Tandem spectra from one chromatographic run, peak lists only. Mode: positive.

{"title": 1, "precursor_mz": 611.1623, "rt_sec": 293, "moz": [133.094, 180.114, 89.065, 102.074, 124.088, 177.123, 73.033, 80.059, 87.049, 146.103, 155.110, 301.175, 181.117, 131.078, 134.098, 305.206, 117.098, 221.153], "ab": [1.00, 0.87, 0.75, 0.41, 0.40, 0.32, 0.22, 0.19, 0.15, 0.14, 0.10, 0.10, 0.10, 0.07, 0.07, 0.06, 0.06, 0.05]}

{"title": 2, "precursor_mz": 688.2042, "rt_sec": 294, "moz": [133.093, 89.064, 177.121, 124.087, 102.073, 146.101, 73.032, 87.048, 80.058, 155.107, 131.077, 134.096, 221.150, 117.097, 175.105, 168.116, 113.065, 111.078], "ab": [1.00, 0.61, 0.40, 0.37, 0.35, 0.17, 0.15, 0.15, 0.14, 0.13, 0.07, 0.07, 0.07, 0.06, 0.05, 0.05, 0.04, 0.03]}

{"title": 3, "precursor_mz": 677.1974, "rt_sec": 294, "moz": [133.092, 89.064, 177.121, 124.087, 102.072, 146.101, 87.048, 80.058, 73.032, 155.107, 221.150, 134.096, 131.077, 117.097, 175.105, 168.116, 111.078, 113.065], "ab": [1.00, 0.60, 0.40, 0.39, 0.36, 0.18, 0.16, 0.14, 0.14, 0.13, 0.07, 0.07, 0.07, 0.06, 0.05, 0.05, 0.04, 0.04]}

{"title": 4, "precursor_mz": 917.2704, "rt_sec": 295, "moz": [133.092, 177.121, 89.064, 124.087, 102.073, 146.101, 155.107, 87.048, 221.150, 131.077, 175.105, 117.096, 168.116, 134.096, 199.136, 80.058, 73.032, 265.178], "ab": [1.00, 0.51, 0.46, 0.28, 0.22, 0.19, 0.16, 0.14, 0.13, 0.09, 0.08, 0.08, 0.07, 0.06, 0.06, 0.06, 0.05, 0.05]}

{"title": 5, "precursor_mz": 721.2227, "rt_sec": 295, "moz": [133.092, 89.063, 124.086, 177.120, 102.072, 146.100, 87.048, 155.106, 80.058, 73.032, 221.149, 131.076, 134.095, 117.096, 168.115, 175.104, 113.064, 178.124], "ab": [1.00, 0.62, 0.40, 0.40, 0.35, 0.19, 0.15, 0.14, 0.13, 0.13, 0.07, 0.07, 0.06, 0.06, 0.06, 0.05, 0.04, 0.04]}

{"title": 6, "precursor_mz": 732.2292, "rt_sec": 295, "moz": [133.092, 89.064, 177.120, 124.086, 102.072, 146.100, 87.048, 155.106, 80.058, 73.031, 221.148, 131.076, 134.095, 117.096, 168.115, 175.104, 113.065, 199.135], "ab": [1.00, 0.56, 0.41, 0.39, 0.34, 0.20, 0.14, 0.14, 0.13, 0.12, 0.08, 0.07, 0.06, 0.06, 0.06, 0.06, 0.04, 0.04]}

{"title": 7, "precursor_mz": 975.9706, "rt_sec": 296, "moz": [133.092, 177.120, 89.064, 124.086, 102.072, 146.100, 155.106, 221.149, 87.048, 168.115, 131.076, 175.104, 117.096, 199.135, 134.095, 80.058, 113.065, 178.124], "ab": [1.00, 0.51, 0.44, 0.25, 0.19, 0.18, 0.15, 0.14, 0.12, 0.09, 0.09, 0.09, 0.08, 0.07, 0.07, 0.05, 0.05, 0.04]}

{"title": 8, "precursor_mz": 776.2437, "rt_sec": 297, "moz": [133.089, 89.062, 177.117, 124.084, 102.070, 146.098, 155.103, 87.046, 80.056, 73.030, 221.145, 131.074, 117.094, 134.093, 168.112, 175.101, 199.131, 113.062], "ab": [1.00, 0.54, 0.42, 0.37, 0.31, 0.20, 0.15, 0.15, 0.11, 0.11, 0.08, 0.07, 0.07, 0.07, 0.07, 0.06, 0.04, 0.04]}

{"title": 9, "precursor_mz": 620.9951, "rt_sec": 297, "moz": [133.089, 89.062, 102.070, 124.084, 177.117, 73.030, 80.057, 146.098, 87.046, 155.103, 131.074, 134.093, 117.094, 221.145, 111.075, 175.101, 90.066, 168.112], "ab": [1.00, 0.70, 0.44, 0.41, 0.35, 0.20, 0.18, 0.17, 0.16, 0.11, 0.06, 0.06, 0.06, 0.05, 0.04, 0.04, 0.04, 0.04]}

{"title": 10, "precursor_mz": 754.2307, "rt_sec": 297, "moz": [133.089, 89.062, 177.117, 124.084, 102.070, 146.098, 155.103, 87.046, 80.056, 73.030, 221.145, 131.074, 168.112, 117.094, 134.093, 175.101, 113.063, 199.131], "ab": [1.00, 0.58, 0.43, 0.41, 0.33, 0.21, 0.15, 0.14, 0.11, 0.11, 0.08, 0.07, 0.07, 0.07, 0.06, 0.06, 0.05, 0.04]}

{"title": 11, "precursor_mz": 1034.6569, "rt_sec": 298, "moz": [133.089, 177.117, 89.062, 124.084, 146.098, 102.070, 221.145, 155.103, 87.046, 175.101, 131.074, 168.111, 117.094, 199.131, 134.093, 265.172, 113.063, 190.125], "ab": [1.00, 0.51, 0.46, 0.23, 0.18, 0.17, 0.15, 0.14, 0.13, 0.10, 0.10, 0.09, 0.09, 0.07, 0.07, 0.06, 0.06, 0.05]}

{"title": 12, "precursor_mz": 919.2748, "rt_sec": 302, "moz": [133.081, 89.056, 177.106, 124.076, 102.064, 146.088, 87.041, 155.093, 221.130, 168.101, 175.090, 131.065, 117.086, 80.051, 199.118, 73.025, 134.084, 113.055], "ab": [1.00, 0.50, 0.49, 0.34, 0.25, 0.22, 0.15, 0.15, 0.12, 0.10, 0.09, 0.09, 0.09, 0.08, 0.07, 0.06, 0.06, 0.05]}

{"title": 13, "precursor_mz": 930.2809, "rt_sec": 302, "moz": [133.081, 177.106, 89.056, 124.076, 102.064, 146.088, 155.093, 87.041, 221.130, 168.101, 131.065, 117.087, 175.090, 199.118, 80.051, 134.084, 73.026, 113.055], "ab": [1.00, 0.50, 0.47, 0.33, 0.24, 0.23, 0.15, 0.14, 0.12, 0.09, 0.09, 0.09, 0.08, 0.07, 0.07, 0.07, 0.05, 0.05]}

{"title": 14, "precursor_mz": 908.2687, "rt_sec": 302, "moz": [133.081, 177.106, 89.056, 124.076, 102.064, 146.088, 155.093, 87.041, 221.131, 168.101, 175.090, 131.065, 117.086, 80.051, 134.084, 199.118, 73.026, 113.056], "ab": [1.00, 0.49, 0.47, 0.32, 0.25, 0.23, 0.15, 0.14, 0.12, 0.09, 0.09, 0.08, 0.08, 0.07, 0.06, 0.06, 0.06, 0.05]}

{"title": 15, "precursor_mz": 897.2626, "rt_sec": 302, "moz": [133.081, 177.106, 89.056, 124.076, 102.064, 146.088, 155.093, 87.041, 221.131, 168.101, 131.065, 117.086, 175.090, 80.051, 199.118, 73.026, 134.084, 113.055], "ab": [1.00, 0.50, 0.49, 0.34, 0.26, 0.22, 0.17, 0.15, 0.12, 0.10, 0.09, 0.08, 0.08, 0.08, 0.07, 0.06, 0.06, 0.05]}

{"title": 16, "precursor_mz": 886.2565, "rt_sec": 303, "moz": [133.081, 89.056, 177.106, 124.076, 102.064, 146.088, 155.093, 87.041, 221.130, 168.101, 131.065, 117.086, 80.051, 175.090, 199.118, 134.084, 73.025, 159.096], "ab": [1.00, 0.51, 0.47, 0.33, 0.28, 0.22, 0.16, 0.14, 0.12, 0.09, 0.09, 0.09, 0.08, 0.08, 0.07, 0.06, 0.06, 0.04]}

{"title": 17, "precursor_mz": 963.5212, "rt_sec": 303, "moz": [133.077, 177.100, 89.053, 124.072, 146.084, 102.060, 155.089, 87.038, 221.124, 168.096, 131.061, 175.085, 117.083, 199.112, 80.049, 134.080, 73.023, 113.052], "ab": [1.00, 0.50, 0.47, 0.30, 0.23, 0.21, 0.15, 0.14, 0.14, 0.10, 0.09, 0.09, 0.08, 0.07, 0.06, 0.06, 0.06, 0.05]}

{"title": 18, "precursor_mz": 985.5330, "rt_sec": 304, "moz": [133.077, 177.100, 89.053, 124.072, 102.060, 146.084, 221.124, 87.038, 155.088, 131.061, 168.096, 175.084, 117.083, 199.112, 80.049, 134.080, 113.052, 265.147], "ab": [1.00, 0.52, 0.45, 0.29, 0.22, 0.22, 0.14, 0.14, 0.14, 0.10, 0.10, 0.09, 0.09, 0.07, 0.06, 0.06, 0.06, 0.05]}

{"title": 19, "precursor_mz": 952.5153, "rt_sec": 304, "moz": [133.077, 177.100, 89.053, 124.072, 102.060, 146.084, 155.088, 87.038, 221.124, 131.061, 168.095, 117.083, 175.085, 199.112, 80.049, 134.080, 113.052, 73.023], "ab": [1.00, 0.51, 0.50, 0.34, 0.24, 0.22, 0.15, 0.15, 0.14, 0.10, 0.10, 0.09, 0.08, 0.07, 0.07, 0.07, 0.05, 0.05]}

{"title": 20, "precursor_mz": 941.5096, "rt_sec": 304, "moz": [133.077, 89.053, 177.100, 124.072, 102.060, 146.084, 155.089, 87.038, 221.124, 168.095, 131.061, 117.083, 175.085, 80.049, 73.023, 199.112, 113.052, 134.080], "ab": [1.00, 0.51, 0.50, 0.33, 0.23, 0.21, 0.14, 0.14, 0.12, 0.11, 0.09, 0.09, 0.08, 0.07, 0.06, 0.06, 0.06, 0.06]}

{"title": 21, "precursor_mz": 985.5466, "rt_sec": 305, "moz": [133.078, 177.103, 89.055, 124.074, 146.086, 102.062, 87.039, 221.127, 155.091, 168.098, 131.063, 117.084, 175.087, 80.050, 199.115, 73.024, 134.082, 113.053], "ab": [1.00, 0.53, 0.49, 0.29, 0.21, 0.21, 0.15, 0.15, 0.13, 0.11, 0.10, 0.09, 0.09, 0.07, 0.06, 0.06, 0.06, 0.06]}

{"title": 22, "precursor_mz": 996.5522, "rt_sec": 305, "moz": [133.079, 177.103, 89.055, 124.074, 146.086, 102.062, 221.127, 87.039, 155.090, 168.098, 175.087, 131.063, 117.085, 199.115, 80.050, 134.082, 265.151, 113.053], "ab": [1.00, 0.55, 0.49, 0.30, 0.21, 0.21, 0.15, 0.14, 0.12, 0.11, 0.10, 0.09, 0.09, 0.07, 0.06, 0.05, 0.05, 0.05]}

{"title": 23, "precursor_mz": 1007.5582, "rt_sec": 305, "moz": [133.079, 177.103, 89.055, 124.074, 146.086, 102.062, 221.127, 87.039, 155.091, 168.098, 175.087, 131.063, 117.085, 199.115, 113.053, 265.151, 80.050, 134.083], "ab": [1.00, 0.53, 0.48, 0.25, 0.23, 0.17, 0.15, 0.13, 0.13, 0.11, 0.10, 0.10, 0.09, 0.07, 0.06, 0.06, 0.06, 0.06]}

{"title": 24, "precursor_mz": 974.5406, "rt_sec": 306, "moz": [133.079, 177.103, 89.055, 124.074, 146.086, 102.062, 87.039, 221.127, 155.091, 168.098, 117.085, 175.087, 131.063, 199.115, 134.082, 113.053, 80.050, 190.110], "ab": [1.00, 0.54, 0.47, 0.29, 0.20, 0.20, 0.15, 0.13, 0.13, 0.10, 0.10, 0.09, 0.08, 0.07, 0.06, 0.06, 0.05, 0.05]}

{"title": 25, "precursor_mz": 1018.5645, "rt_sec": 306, "moz": [133.079, 177.103, 89.055, 124.074, 102.062, 146.086, 221.127, 87.039, 155.090, 175.087, 168.098, 131.063, 117.084, 113.053, 166.081, 199.114, 144.069, 134.082], "ab": [1.00, 0.52, 0.43, 0.27, 0.18, 0.18, 0.14, 0.14, 0.12, 0.10, 0.10, 0.09, 0.09, 0.07, 0.07, 0.06, 0.06, 0.06]}

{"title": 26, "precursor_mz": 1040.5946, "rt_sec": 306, "moz": [133.081, 89.056, 177.106, 124.076, 146.089, 102.064, 221.132, 87.041, 155.094, 117.087, 168.101, 144.072, 166.084, 131.066, 175.090, 73.026, 113.055, 134.085], "ab": [1.00, 0.52, 0.51, 0.24, 0.18, 0.15, 0.15, 0.15, 0.12, 0.11, 0.10, 0.10, 0.09, 0.09, 0.08, 0.07, 0.07, 0.07]}

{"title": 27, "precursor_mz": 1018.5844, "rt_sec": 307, "moz": [133.081, 177.107, 89.057, 124.076, 146.089, 102.064, 221.132, 87.041, 166.085, 168.101, 175.090, 117.087, 131.066, 155.094, 144.073, 188.096, 265.156, 113.055], "ab": [1.00, 0.51, 0.42, 0.23, 0.19, 0.17, 0.15, 0.14, 0.10, 0.10, 0.10, 0.09, 0.09, 0.08, 0.07, 0.07, 0.07, 0.06]}

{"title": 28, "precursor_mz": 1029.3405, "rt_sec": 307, "moz": [133.081, 177.106, 89.057, 124.076, 146.088, 102.064, 221.131, 166.085, 87.041, 144.072, 155.094, 188.098, 117.087, 175.091, 131.066, 134.084, 168.102, 199.119], "ab": [1.00, 0.53, 0.47, 0.23, 0.17, 0.16, 0.16, 0.14, 0.14, 0.13, 0.12, 0.11, 0.10, 0.10, 0.08, 0.08, 0.07, 0.06]}

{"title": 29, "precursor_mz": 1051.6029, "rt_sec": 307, "moz": [133.081, 177.106, 89.056, 124.077, 221.131, 144.072, 166.085, 146.089, 102.064, 87.041, 188.098, 175.090, 117.087, 155.094, 232.121, 210.110, 168.102, 265.156], "ab": [1.00, 0.66, 0.54, 0.21, 0.20, 0.19, 0.18, 0.18, 0.16, 0.14, 0.13, 0.13, 0.12, 0.11, 0.10, 0.09, 0.09, 0.08]}

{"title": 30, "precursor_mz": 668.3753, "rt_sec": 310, "moz": [133.081, 89.057, 177.106, 124.076, 102.064, 87.041, 146.089, 73.026, 80.051, 166.084, 144.072, 221.131, 131.065, 155.093, 188.096, 168.101, 117.086, 134.084], "ab": [1.00, 0.65, 0.42, 0.39, 0.32, 0.21, 0.20, 0.15, 0.13, 0.13, 0.13, 0.10, 0.08, 0.08, 0.07, 0.07, 0.06, 0.06]}

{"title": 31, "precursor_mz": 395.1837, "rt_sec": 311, "moz": [289.145, 229.125, 107.045, 159.110, 152.066, 171.112, 133.098, 213.156, 109.099, 123.078, 241.186, 175.141, 131.080, 119.081, 197.123, 145.095, 155.076, 163.069], "ab": [1.00, 0.81, 0.78, 0.27, 0.26, 0.24, 0.24, 0.23, 0.23, 0.22, 0.20, 0.20, 0.19, 0.17, 0.17, 0.16, 0.16, 0.16]}

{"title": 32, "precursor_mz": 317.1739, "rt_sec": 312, "moz": [257.156, 317.174, 229.126, 244.147, 258.159, 228.116, 288.136, 180.096, 162.084, 273.116, 227.110, 138.086, 242.131, 243.142, 194.111, 240.130, 174.085, 215.109], "ab": [1.00, 0.37, 0.28, 0.17, 0.14, 0.13, 0.11, 0.10, 0.09, 0.08, 0.08, 0.07, 0.07, 0.07, 0.06, 0.06, 0.04, 0.04]}

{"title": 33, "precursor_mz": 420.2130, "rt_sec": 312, "moz": [295.133, 166.080, 296.137, 130.060, 180.095, 417.341, 167.084, 297.142, 280.111, 277.123, 164.065, 131.063], "ab": [1.00, 0.35, 0.23, 0.19, 0.08, 0.08, 0.05, 0.03, 0.02, 0.02, 0.02, 0.02]}

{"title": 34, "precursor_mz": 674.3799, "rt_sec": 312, "moz": [133.081, 89.056, 177.105, 124.076, 102.063, 146.088, 87.040, 166.083, 73.025, 144.072, 221.129, 80.051, 155.093, 101.055, 168.100, 188.096, 131.065, 134.084], "ab": [1.00, 0.55, 0.49, 0.37, 0.35, 0.22, 0.19, 0.14, 0.13, 0.12, 0.11, 0.10, 0.10, 0.10, 0.09, 0.07, 0.06, 0.06]}

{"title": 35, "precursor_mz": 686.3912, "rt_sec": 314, "moz": [133.082, 89.057, 177.107, 124.077, 102.064, 146.089, 87.041, 73.026, 80.052, 166.085, 144.073, 221.132, 131.066, 134.086, 117.088, 188.098, 168.103, 155.094], "ab": [1.00, 0.66, 0.49, 0.41, 0.39, 0.22, 0.20, 0.20, 0.19, 0.15, 0.14, 0.12, 0.08, 0.08, 0.08, 0.08, 0.07, 0.07]}

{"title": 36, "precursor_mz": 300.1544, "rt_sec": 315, "moz": [169.062, 141.068, 215.067, 187.073, 197.058, 131.047, 142.070, 123.077, 103.051, 180.098, 163.144, 170.065, 138.091, 152.105, 175.035, 81.067, 121.099, 164.103], "ab": [1.00, 0.75, 0.37, 0.24, 0.20, 0.17, 0.11, 0.09, 0.09, 0.09, 0.08, 0.08, 0.07, 0.07, 0.07, 0.07, 0.07, 0.06]}

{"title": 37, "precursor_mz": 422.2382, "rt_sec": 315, "moz": [130.063, 168.099, 180.099, 295.140, 131.066, 293.182, 166.085, 169.103, 296.143, 108.079, 150.089, 126.089, 181.101, 107.084, 420.281, 167.086, 159.115, 133.098], "ab": [1.00, 0.41, 0.27, 0.25, 0.12, 0.09, 0.08, 0.07, 0.07, 0.06, 0.04, 0.04, 0.04, 0.03, 0.03, 0.03, 0.03, 0.03]}

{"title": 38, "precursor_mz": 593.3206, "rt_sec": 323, "moz": [180.097, 303.163, 133.082, 89.057, 181.100, 124.075, 343.158, 304.166, 129.088, 468.236, 177.107, 344.164, 102.065, 73.026, 80.052, 470.252, 166.085, 146.090], "ab": [1.00, 0.53, 0.16, 0.12, 0.11, 0.10, 0.10, 0.09, 0.08, 0.08, 0.07, 0.06, 0.06, 0.04, 0.04, 0.03, 0.03, 0.03]}

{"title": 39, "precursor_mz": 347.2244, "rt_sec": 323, "moz": [347.224, 175.082, 149.067, 218.076, 221.086, 287.206, 192.061, 130.062, 330.201, 244.200, 136.060, 158.057, 270.179, 159.064, 230.184, 146.056, 176.086, 161.068], "ab": [1.00, 0.67, 0.42, 0.37, 0.32, 0.27, 0.22, 0.14, 0.13, 0.10, 0.10, 0.10, 0.10, 0.10, 0.07, 0.07, 0.07, 0.07]}

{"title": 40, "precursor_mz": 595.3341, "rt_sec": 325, "moz": [180.097, 303.163, 181.100, 304.166, 470.253, 124.074, 133.082, 89.057, 345.172, 305.176, 344.163, 343.157], "ab": [1.00, 0.32, 0.12, 0.07, 0.05, 0.05, 0.04, 0.03, 0.03, 0.02, 0.02, 0.02]}

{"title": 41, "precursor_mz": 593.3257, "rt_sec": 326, "moz": [180.099, 303.166, 181.103, 343.160, 304.170, 344.169, 124.075, 468.245, 133.084, 89.058, 470.257, 345.174, 305.179], "ab": [1.00, 0.43, 0.10, 0.08, 0.07, 0.06, 0.06, 0.05, 0.04, 0.04, 0.03, 0.03, 0.02]}

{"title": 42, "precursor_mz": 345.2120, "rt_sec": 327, "moz": [285.193, 284.198, 146.058, 345.212, 147.053, 286.197, 219.074, 184.073, 206.066, 172.038, 161.068, 187.084, 185.074, 207.073, 205.059, 170.057, 199.083, 201.063], "ab": [1.00, 0.39, 0.38, 0.28, 0.22, 0.20, 0.19, 0.16, 0.16, 0.11, 0.11, 0.09, 0.09, 0.09, 0.08, 0.08, 0.08, 0.07]}

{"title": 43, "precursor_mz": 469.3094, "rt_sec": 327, "moz": [161.130, 273.217, 255.208, 133.099, 159.115, 147.115, 135.114, 137.094, 107.084, 171.113, 95.085, 145.100, 131.082, 135.078, 221.152, 163.108, 209.077, 173.129], "ab": [1.00, 0.75, 0.56, 0.54, 0.47, 0.45, 0.42, 0.35, 0.34, 0.34, 0.33, 0.30, 0.29, 0.28, 0.26, 0.26, 0.25, 0.25]}

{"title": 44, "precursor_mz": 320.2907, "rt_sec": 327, "moz": [320.291, 137.057, 80.049, 91.052, 119.085, 101.058, 97.063, 105.068, 107.083, 150.096, 159.112, 191.061, 123.040, 145.100, 125.095, 203.100, 139.110, 83.084], "ab": [1.00, 0.14, 0.12, 0.06, 0.06, 0.06, 0.06, 0.05, 0.05, 0.04, 0.04, 0.04, 0.04, 0.04, 0.03, 0.03, 0.03, 0.03]}

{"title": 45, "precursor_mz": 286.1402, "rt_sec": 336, "moz": [201.052, 135.042, 143.047, 115.052, 171.042, 286.141, 202.056, 173.058, 131.047, 159.042, 151.096, 112.074, 161.057, 172.045, 136.045, 116.056, 144.050, 103.052], "ab": [1.00, 0.32, 0.22, 0.19, 0.17, 0.14, 0.11, 0.08, 0.07, 0.06, 0.04, 0.03, 0.03, 0.02, 0.02, 0.02, 0.02, 0.02]}

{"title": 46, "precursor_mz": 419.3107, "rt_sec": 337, "moz": [381.312, 145.099, 147.115, 211.146, 159.114, 173.130, 251.176, 109.099, 199.145, 161.131, 213.161, 175.146, 133.098, 171.115, 197.132, 255.206, 149.130, 121.099], "ab": [1.00, 0.75, 0.71, 0.63, 0.59, 0.59, 0.59, 0.58, 0.54, 0.51, 0.51, 0.49, 0.49, 0.49, 0.45, 0.43, 0.43, 0.42]}

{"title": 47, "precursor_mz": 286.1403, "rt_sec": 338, "moz": [201.052, 135.042, 115.052, 143.047, 171.042, 286.140, 202.055, 173.057, 159.042, 131.047, 151.097, 112.074, 116.055, 136.045, 144.052, 172.046, 161.058, 86.094], "ab": [1.00, 0.31, 0.26, 0.25, 0.20, 0.10, 0.10, 0.09, 0.06, 0.05, 0.04, 0.03, 0.02, 0.02, 0.02, 0.02, 0.02, 0.02]}

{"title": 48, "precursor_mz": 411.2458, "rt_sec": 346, "moz": [411.246, 119.084, 135.077, 107.083, 147.115, 159.114, 223.092, 145.098, 355.258, 149.131, 121.100, 133.100, 123.079, 157.099, 251.174, 91.054, 209.081, 309.220], "ab": [1.00, 0.28, 0.04, 0.04, 0.04, 0.04, 0.03, 0.03, 0.02, 0.02, 0.02, 0.02, 0.02, 0.02, 0.02, 0.02, 0.02, 0.02]}

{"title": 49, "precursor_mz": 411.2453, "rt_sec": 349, "moz": [411.246, 119.084, 107.084, 109.098, 121.099, 135.116, 123.078, 209.076, 149.093, 123.039, 157.097, 105.067, 131.083, 149.130, 215.178, 147.077, 223.091, 221.151], "ab": [1.00, 0.15, 0.11, 0.06, 0.06, 0.06, 0.05, 0.05, 0.05, 0.04, 0.04, 0.04, 0.03, 0.03, 0.03, 0.03, 0.03, 0.03]}

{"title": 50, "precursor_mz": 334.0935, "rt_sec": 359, "moz": [149.058, 105.032, 150.062, 179.000, 160.990, 197.011, 215.020, 106.035], "ab": [1.00, 0.47, 0.10, 0.07, 0.05, 0.05, 0.05, 0.03]}

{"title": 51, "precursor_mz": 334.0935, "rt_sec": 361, "moz": [149.058, 105.032, 150.062, 197.012, 160.990, 106.035, 151.072, 215.020, 178.999], "ab": [1.00, 0.42, 0.13, 0.05, 0.04, 0.04, 0.04, 0.02, 0.02]}

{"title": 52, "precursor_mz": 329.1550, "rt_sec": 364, "moz": [149.058, 105.032, 99.044, 123.081, 119.086, 137.093, 150.062, 95.083, 139.075, 111.078, 137.056, 285.180, 215.107, 121.099, 147.116, 267.177, 123.115, 93.068], "ab": [1.00, 0.30, 0.11, 0.10, 0.08, 0.07, 0.07, 0.07, 0.07, 0.06, 0.06, 0.05, 0.05, 0.05, 0.05, 0.04, 0.04, 0.04]}

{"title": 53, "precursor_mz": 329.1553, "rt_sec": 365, "moz": [149.058, 105.032, 95.084, 123.080, 255.120, 109.064, 183.062, 137.096, 119.084, 151.112, 105.070, 197.080, 165.050, 215.107, 99.043, 159.116, 329.153, 163.112], "ab": [1.00, 0.34, 0.17, 0.15, 0.11, 0.11, 0.10, 0.09, 0.08, 0.08, 0.08, 0.08, 0.07, 0.06, 0.06, 0.06, 0.06, 0.06]}

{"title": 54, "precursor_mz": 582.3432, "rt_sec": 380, "moz": [162.054, 208.060, 190.049, 357.281, 209.073, 123.079, 237.108, 163.057, 295.152, 195.100, 124.081, 197.077, 319.223, 123.042, 309.166, 109.065, 267.120, 309.129], "ab": [1.00, 0.64, 0.41, 0.13, 0.11, 0.09, 0.09, 0.08, 0.08, 0.06, 0.06, 0.05, 0.05, 0.05, 0.05, 0.05, 0.05, 0.05]}

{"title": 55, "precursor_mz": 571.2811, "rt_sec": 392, "moz": [486.192, 123.042, 487.197, 137.057, 192.104, 123.082, 373.110, 569.291, 195.100, 338.139, 197.079, 311.148, 181.085, 201.054, 153.089, 237.111, 255.119, 295.151], "ab": [1.00, 0.64, 0.52, 0.49, 0.46, 0.46, 0.41, 0.37, 0.37, 0.37, 0.36, 0.36, 0.34, 0.34, 0.30, 0.30, 0.29, 0.28]}

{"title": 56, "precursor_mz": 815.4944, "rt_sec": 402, "moz": [815.494, 123.042, 237.111, 123.080, 197.079, 209.079, 267.122, 195.100, 255.121, 211.096, 163.076, 181.084, 813.492, 383.163, 133.089, 812.536, 339.144, 813.425], "ab": [1.00, 0.11, 0.09, 0.07, 0.06, 0.06, 0.05, 0.05, 0.05, 0.04, 0.04, 0.04, 0.04, 0.04, 0.04, 0.04, 0.04, 0.04]}

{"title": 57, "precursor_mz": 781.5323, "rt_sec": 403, "moz": [781.534, 779.451, 123.043, 123.081, 237.110, 137.057, 365.137, 443.225, 133.086, 253.106, 255.123, 181.086, 439.227, 269.139, 197.076, 113.060, 441.207, 267.124], "ab": [1.00, 0.04, 0.03, 0.03, 0.03, 0.03, 0.03, 0.02, 0.02, 0.02, 0.02, 0.02, 0.02, 0.02, 0.02, 0.02, 0.02, 0.02]}

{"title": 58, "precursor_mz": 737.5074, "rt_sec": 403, "moz": [737.508, 735.430, 735.923, 365.140, 209.079, 237.111, 197.080, 133.086, 397.182, 295.155, 271.118, 451.232, 177.110, 255.120, 123.040, 137.057, 311.147, 123.080], "ab": [1.00, 0.04, 0.03, 0.03, 0.03, 0.03, 0.03, 0.03, 0.03, 0.02, 0.02, 0.02, 0.02, 0.02, 0.02, 0.02, 0.02, 0.02]}

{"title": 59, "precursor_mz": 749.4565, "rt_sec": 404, "moz": [749.453, 133.086, 365.138, 123.042, 209.077, 197.079, 89.059, 193.086, 247.207, 177.113, 144.077, 747.436, 123.081, 124.080, 195.100, 181.085, 409.184, 311.150], "ab": [1.00, 0.07, 0.07, 0.07, 0.06, 0.06, 0.05, 0.05, 0.05, 0.04, 0.04, 0.04, 0.04, 0.04, 0.04, 0.04, 0.04, 0.03]}

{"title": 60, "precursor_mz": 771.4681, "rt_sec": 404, "moz": [771.468, 123.042, 133.086, 237.113, 768.514, 247.208, 137.058, 209.081, 177.112, 367.174, 97.065, 413.179, 369.185, 181.082, 311.148, 365.138, 144.079, 179.068], "ab": [1.00, 0.18, 0.16, 0.11, 0.10, 0.10, 0.10, 0.10, 0.07, 0.07, 0.07, 0.07, 0.07, 0.07, 0.07, 0.07, 0.07, 0.07]}

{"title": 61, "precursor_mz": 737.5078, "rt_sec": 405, "moz": [737.507, 123.042, 735.431, 255.121, 137.057, 209.078, 133.087, 237.111, 267.124, 197.077, 223.092, 735.929, 253.108, 381.188, 179.069, 99.045, 734.428, 337.166], "ab": [1.00, 0.02, 0.02, 0.02, 0.02, 0.02, 0.01, 0.01, 0.01, 0.01, 0.01, 0.01, 0.01, 0.01, 0.01, 0.01, 0.01, 0.01]}

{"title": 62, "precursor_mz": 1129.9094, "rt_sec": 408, "moz": [359.297, 360.300, 341.287, 323.275, 361.304, 249.187, 195.140, 149.134, 163.149, 169.123, 342.289, 245.226, 223.172, 177.165, 277.217, 151.149], "ab": [1.00, 0.24, 0.15, 0.05, 0.04, 0.03, 0.03, 0.03, 0.03, 0.03, 0.03, 0.03, 0.02, 0.02, 0.02, 0.02]}

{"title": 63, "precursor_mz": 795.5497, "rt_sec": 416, "moz": [795.550, 123.043, 209.079, 123.082, 379.173, 793.542, 133.087, 137.060, 237.112, 89.062, 197.079, 397.186, 793.390, 437.217, 211.098, 179.106, 381.194, 181.085], "ab": [1.00, 0.03, 0.03, 0.02, 0.02, 0.02, 0.02, 0.02, 0.01, 0.01, 0.01, 0.01, 0.01, 0.01, 0.01, 0.01, 0.01, 0.01]}

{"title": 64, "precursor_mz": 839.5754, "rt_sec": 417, "moz": [839.578, 123.042, 137.056, 123.081, 139.074, 837.543, 197.082, 255.124, 283.118, 113.059, 179.112, 237.111, 133.088, 253.109, 195.102, 211.095, 209.082, 837.631], "ab": [1.00, 0.02, 0.02, 0.02, 0.01, 0.01, 0.01, 0.01, 0.01, 0.01, 0.01, 0.01, 0.01, 0.01, 0.01, 0.01, 0.01, 0.01]}

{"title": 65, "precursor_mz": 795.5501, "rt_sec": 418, "moz": [795.551, 123.043, 137.059, 793.533, 237.113, 181.085, 209.081, 133.087, 195.101, 255.122, 197.078, 177.112, 193.086, 403.198, 253.104, 139.076, 323.146, 337.168], "ab": [1.00, 0.01, 0.01, 0.01, 0.01, 0.01, 0.01, 0.01, 0.01, 0.01, 0.01, 0.01, 0.01, 0.01, 0.01, 0.01, 0.01, 0.01]}

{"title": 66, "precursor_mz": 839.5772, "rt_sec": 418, "moz": [839.576, 133.088, 197.080, 123.080, 223.096, 137.057, 253.108, 177.114, 237.113, 267.120, 367.176, 123.043, 211.095, 195.103, 836.622, 251.129, 381.199, 837.530], "ab": [1.00, 0.01, 0.01, 0.01, 0.01, 0.01, 0.01, 0.01, 0.01, 0.01, 0.01, 0.01, 0.01, 0.01, 0.01, 0.01, 0.01, 0.01]}

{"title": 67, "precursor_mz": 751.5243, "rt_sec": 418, "moz": [751.524, 123.081, 749.505, 181.084, 211.095, 237.110, 357.283, 749.419, 133.085, 179.068, 123.042, 177.113, 277.138, 209.080, 137.058, 479.232], "ab": [1.00, 0.01, 0.01, 0.01, 0.01, 0.01, 0.01, 0.01, 0.01, 0.01, 0.01, 0.01, 0.01, 0.01, 0.01, 0.01]}

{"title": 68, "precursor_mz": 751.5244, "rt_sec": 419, "moz": [751.524, 749.512, 237.109, 123.042, 97.066], "ab": [1.00, 0.01, 0.01, 0.01, 0.01]}

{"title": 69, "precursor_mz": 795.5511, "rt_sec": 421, "moz": [795.550, 137.058, 123.081, 123.043, 255.122], "ab": [1.00, 0.01, 0.01, 0.01, 0.01]}

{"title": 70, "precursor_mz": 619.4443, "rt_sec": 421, "moz": [619.445, 540.010, 477.992, 558.020, 455.989], "ab": [1.00, 0.02, 0.01, 0.01, 0.01]}

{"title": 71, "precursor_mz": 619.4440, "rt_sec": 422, "moz": [619.444, 540.009, 477.995, 558.025], "ab": [1.00, 0.01, 0.01, 0.01]}

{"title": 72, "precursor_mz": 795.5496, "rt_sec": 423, "moz": [795.548, 123.041], "ab": [1.00, 0.01]}

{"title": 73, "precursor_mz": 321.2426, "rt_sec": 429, "moz": [321.244, 235.129, 137.098, 319.193, 123.119, 97.066, 123.081, 319.159, 175.111, 265.108, 133.102, 121.101, 111.047, 177.092, 93.070, 207.101, 109.101, 261.148], "ab": [1.00, 0.13, 0.12, 0.11, 0.09, 0.09, 0.09, 0.08, 0.07, 0.07, 0.07, 0.07, 0.06, 0.06, 0.06, 0.06, 0.06, 0.05]}

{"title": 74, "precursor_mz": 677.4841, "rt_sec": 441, "moz": [677.487, 123.042, 197.079, 133.085, 329.163, 137.058, 123.080, 237.113, 385.186, 209.078, 181.083, 351.177, 144.080, 255.128, 169.088, 369.193, 195.099, 163.074], "ab": [1.00, 0.06, 0.04, 0.04, 0.04, 0.03, 0.03, 0.03, 0.03, 0.03, 0.03, 0.02, 0.02, 0.02, 0.02, 0.02, 0.02, 0.02]}

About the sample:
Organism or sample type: Homo sapiens
Instrument: maXis
Preparation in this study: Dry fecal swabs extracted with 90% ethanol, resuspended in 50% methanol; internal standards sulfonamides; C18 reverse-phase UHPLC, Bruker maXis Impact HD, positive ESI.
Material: feces (swab extract)
Method: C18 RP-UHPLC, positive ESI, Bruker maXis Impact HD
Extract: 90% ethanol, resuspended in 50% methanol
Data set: feeding study
Repository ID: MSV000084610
